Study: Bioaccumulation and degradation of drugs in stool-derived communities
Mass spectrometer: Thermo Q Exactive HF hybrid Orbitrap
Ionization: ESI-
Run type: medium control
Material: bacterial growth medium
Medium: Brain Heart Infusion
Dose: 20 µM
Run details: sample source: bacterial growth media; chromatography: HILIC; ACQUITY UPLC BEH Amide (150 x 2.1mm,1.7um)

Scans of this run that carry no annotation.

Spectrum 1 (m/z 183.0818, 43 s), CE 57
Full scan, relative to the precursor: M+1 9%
{"mz": [68.9947,112.9845,139.0508,139.0917,183.0818], "intensity": [4.4,5.5,7.2,84.8,100.0]}

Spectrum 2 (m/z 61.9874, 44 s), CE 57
{"mz": [61.9874], "intensity": [100.0]}

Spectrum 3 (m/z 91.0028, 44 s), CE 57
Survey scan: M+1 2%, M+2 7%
{"mz": [51.0126,63.9307,64.0289,74.0062,75.9896,78.9378,79.1096,80.9546,83.9009,85.8902], "intensity": [100.0,70.8,74.7,81.3,66.8,74.0,84.3,75.3,66.8,74.7]}

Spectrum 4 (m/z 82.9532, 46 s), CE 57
{"mz": [66.9583,82.9533], "intensity": [12.0,100.0]}

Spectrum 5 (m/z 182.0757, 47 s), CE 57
{"mz": [81.8768,108.0446,138.0551,138.0854,182.0753], "intensity": [5.6,20.8,29.9,88.0,100.0]}

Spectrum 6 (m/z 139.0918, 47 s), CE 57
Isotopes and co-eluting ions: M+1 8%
{"mz": [59.9488,109.0404,111.0080,139.0917], "intensity": [11.1,13.5,21.7,100.0]}

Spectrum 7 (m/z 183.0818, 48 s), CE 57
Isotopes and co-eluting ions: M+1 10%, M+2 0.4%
{"mz": [139.0917,183.0818], "intensity": [77.5,100.0]}

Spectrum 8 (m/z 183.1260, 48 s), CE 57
{"mz": [139.0918], "intensity": [100.0]}

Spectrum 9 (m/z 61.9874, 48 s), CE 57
{"mz": [61.9874], "intensity": [100.0]}

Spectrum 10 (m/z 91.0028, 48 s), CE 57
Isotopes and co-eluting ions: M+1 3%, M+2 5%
{"mz": [57.2095,71.8931,73.6003], "intensity": [77.1,100.0,79.3]}

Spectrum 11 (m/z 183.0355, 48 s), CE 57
{"mz": [139.0917], "intensity": [100.0]}

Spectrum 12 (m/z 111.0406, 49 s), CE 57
{"mz": [60.3033,66.9102,104.9405], "intensity": [82.1,82.6,100.0]}

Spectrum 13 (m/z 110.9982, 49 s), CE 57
{"mz": [67.0290,68.0130,110.9975], "intensity": [31.9,51.6,100.0]}

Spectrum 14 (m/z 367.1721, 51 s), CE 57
{"mz": [68.9271,183.0812,229.0235,243.2168], "intensity": [86.5,100.0,95.2,97.1]}

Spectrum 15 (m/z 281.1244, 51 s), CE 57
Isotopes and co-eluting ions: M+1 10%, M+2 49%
{"mz": [56.2778,98.3535,103.9188], "intensity": [99.8,89.0,100.0]}

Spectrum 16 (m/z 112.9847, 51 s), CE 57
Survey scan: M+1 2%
{"mz": [68.9948], "intensity": [100.0]}

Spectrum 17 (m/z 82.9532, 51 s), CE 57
{"mz": [66.9583,82.9533], "intensity": [13.0,100.0]}

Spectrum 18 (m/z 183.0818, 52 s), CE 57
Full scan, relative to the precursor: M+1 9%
{"mz": [112.9844,139.0396,139.0918,183.0820], "intensity": [3.6,3.9,85.2,100.0]}

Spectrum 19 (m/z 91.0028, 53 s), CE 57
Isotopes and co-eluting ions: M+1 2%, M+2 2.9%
{"mz": [52.5392,62.1944,62.6575,82.7898], "intensity": [90.3,94.6,100.0,93.6]}

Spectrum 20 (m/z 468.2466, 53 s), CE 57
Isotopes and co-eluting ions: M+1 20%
{"mz": [80.5062,88.3448,192.2537,310.0909], "intensity": [87.2,87.7,100.0,94.3]}

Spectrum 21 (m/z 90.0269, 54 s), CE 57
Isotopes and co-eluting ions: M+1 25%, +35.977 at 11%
{"mz": [55.9098,56.0308,58.0280,63.0835,68.0952,70.9976,73.0974,79.8943,90.0269], "intensity": [4.0,3.9,3.8,4.5,3.5,5.0,4.0,4.3,100.0]}

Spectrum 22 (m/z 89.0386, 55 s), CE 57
{"mz": [71.0127,85.0134,87.0079], "intensity": [100.0,38.6,83.9]}

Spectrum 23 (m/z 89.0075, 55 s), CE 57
{"mz": [52.7184,56.8897,62.5233,63.4112,67.8701,71.0127,82.7807], "intensity": [39.8,39.7,41.8,48.0,40.9,100.0,45.9]}

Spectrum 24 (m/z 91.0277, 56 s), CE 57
{"mz": [53.3910,53.6128,55.4791,88.9245,91.0278], "intensity": [6.0,5.6,5.6,6.4,100.0]}

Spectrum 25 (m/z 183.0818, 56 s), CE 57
{"mz": [66.0656,68.9946,112.9848,116.9950,139.0915,155.0351,183.0815], "intensity": [10.7,13.6,9.3,14.1,79.4,8.6,100.0]}

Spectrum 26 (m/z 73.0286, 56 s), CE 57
{"mz": [50.9090,57.1004,69.2845,73.0286], "intensity": [1.6,1.3,1.5,100.0]}

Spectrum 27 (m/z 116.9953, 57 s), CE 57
{"mz": [73.0286,99.0080], "intensity": [100.0,9.7]}

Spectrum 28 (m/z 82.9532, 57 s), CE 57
{"mz": [66.9583,82.9532], "intensity": [11.7,100.0]}

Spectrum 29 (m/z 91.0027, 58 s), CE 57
{"mz": [70.6911,87.7586], "intensity": [82.6,100.0]}

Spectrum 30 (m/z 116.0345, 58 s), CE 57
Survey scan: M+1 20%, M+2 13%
{"mz": [72.0445,98.0239,99.9250,104.9432,116.0342], "intensity": [56.0,100.0,57.3,7.7,17.9]}
